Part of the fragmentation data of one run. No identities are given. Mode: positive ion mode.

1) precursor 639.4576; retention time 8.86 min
121.0106:52 137.0076:49 153.0065:72 171.0135:50 283.2656:48 373.2960:38 391.3101:100

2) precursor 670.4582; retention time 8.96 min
137.0105:9 153.0055:9 167.0565:3 171.0136:6 333.7898:3 352.8023:4 668.6334:3 670.4595:100

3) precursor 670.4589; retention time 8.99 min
117.0891:1 121.0139:2 137.0071:3 153.0049:1 283.2662:1 311.2959:2 352.7964:2 370.8011:1 563.3581:1 670.4590:100

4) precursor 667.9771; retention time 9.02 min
121.0137:38 137.0110:58 153.0057:66 171.0151:100 184.8876:38 311.2964:41 389.2437:32 391.3089:77 497.2852:53 643.5846:42

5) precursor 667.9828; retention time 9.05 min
121.0130:49 137.0090:55 153.0045:53 283.2701:24 284.8166:26 311.2994:100 352.8035:34 370.8141:31 391.3126:36 392.3053:25

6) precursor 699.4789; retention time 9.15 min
505.3406:5 699.4781:100

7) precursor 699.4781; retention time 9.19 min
447.2977:3 699.4789:100

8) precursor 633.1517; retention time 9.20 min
223.0649:5 225.0492:3 285.0134:3 299.0677:4 300.0619:2 301.0571:4 355.0715:5 356.0740:3 357.0678:7 633.1523:100

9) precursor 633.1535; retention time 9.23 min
223.0607:6 225.0611:7 282.0553:4 283.0508:4 285.0188:6 355.0705:8 356.0722:9 357.0704:14 373.0939:4 633.1538:100

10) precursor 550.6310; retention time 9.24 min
298.3509:2 550.6315:100

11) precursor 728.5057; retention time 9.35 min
686.4365:5 728.4988:100

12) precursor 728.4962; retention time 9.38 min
284.8208:4 389.2562:4 728.4979:100

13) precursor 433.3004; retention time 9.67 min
164.9864:41 179.0017:100 180.9807:34 194.9976:43 197.0123:55 198.9918:31 210.9916:33 213.0060:60 214.9863:34 229.0024:62

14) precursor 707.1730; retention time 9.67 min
223.0635:3 299.0651:2 301.0630:3 355.0711:3 356.0728:2 357.0723:6 360.0349:2 361.0268:2 431.0876:2 707.1711:100

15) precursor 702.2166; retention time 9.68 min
223.0637:43 225.0435:21 285.0115:33 299.0612:49 341.0204:21 355.0719:100 356.0730:34 359.0280:39 371.1030:31 429.0909:29

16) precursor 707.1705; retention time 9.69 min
223.0641:4 225.0607:2 282.0516:4 299.0645:5 355.0692:5 356.0726:5 357.0708:8 361.0299:4 373.0965:3 707.1696:100

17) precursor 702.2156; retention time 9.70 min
149.0451:17 223.0639:53 299.0612:36 341.0175:23 355.0731:100 356.0709:39 357.0696:24 359.0294:24 371.0991:20 429.0927:29

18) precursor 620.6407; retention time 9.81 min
331.9552:7 393.9735:20 413.9782:11 415.9709:16 455.9900:19 475.9953:19 477.9892:32 540.0074:100 541.0087:10 558.0192:27

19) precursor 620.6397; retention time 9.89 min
331.9546:12 393.9713:24 413.9788:18 415.9732:12 455.9918:19 475.9967:20 477.9902:37 540.0078:100 541.0129:10 558.0191:31

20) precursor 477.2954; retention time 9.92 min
91.0531:8 147.1183:12 153.0056:10 253.0428:100 254.0494:13 271.0516:16 309.1047:66 310.1094:16 365.1698:37 366.1683:10

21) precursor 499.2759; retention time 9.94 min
137.0074:6 171.0150:10 284.8117:5 497.2825:6 499.2781:100

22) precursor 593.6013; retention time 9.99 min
267.0879:2 282.2803:3 309.3283:18 310.3117:100 311.3156:21 312.3215:3 327.3372:24 328.3429:4 593.5997:6

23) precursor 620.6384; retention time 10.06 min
331.9547:10 393.9722:22 413.9792:12 415.9730:11 455.9882:21 475.9952:20 477.9903:38 540.0065:100 541.0098:11 558.0187:30

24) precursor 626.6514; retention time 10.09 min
190.9017:11 475.9922:6 478.9857:7 540.0062:5 541.0043:15 542.0179:7 559.0186:5 623.0325:100 624.0347:71 625.0383:10

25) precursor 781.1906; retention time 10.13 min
223.0658:8 285.0095:7 299.0633:9 300.0650:6 355.0703:15 356.0720:10 357.0697:18 361.0287:7 373.0988:6 781.1899:100

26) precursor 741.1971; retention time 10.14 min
149.0452:31 167.0550:39 221.0849:28 225.0423:25 281.0513:60 299.0626:100 300.0650:25 341.0184:29 359.0286:57 415.0379:34

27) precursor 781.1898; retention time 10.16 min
223.0640:8 300.0644:5 355.0697:19 356.0751:12 357.0667:16 359.0297:5 361.0280:6 372.0995:7 373.1007:6 781.1901:100

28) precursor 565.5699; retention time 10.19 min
281.2970:16 282.2805:100 283.2838:26 299.3071:26 300.3102:9 309.3271:20 310.3134:96 311.3138:20 327.3374:20 565.5671:10

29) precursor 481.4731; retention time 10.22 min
198.1866:24 225.2316:9 226.2182:100 227.2180:13 243.2436:13 281.2964:23 282.2802:89 283.2814:21 299.3051:15 310.3084:17

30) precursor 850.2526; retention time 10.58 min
223.0646:24 281.0504:17 285.0117:23 299.0638:31 355.0719:100 356.0710:34 357.0678:27 359.0289:33 371.1031:40 429.0886:24

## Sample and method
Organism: Acinonyx jubatus
Mass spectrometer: maXis
Preparation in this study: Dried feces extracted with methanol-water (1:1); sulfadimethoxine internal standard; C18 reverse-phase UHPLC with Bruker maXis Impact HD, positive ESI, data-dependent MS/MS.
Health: healthy
Time: Day 10
Material: feces
Method: C18 positive ESI maXis
Treatment: diet change to new meat diet
Study: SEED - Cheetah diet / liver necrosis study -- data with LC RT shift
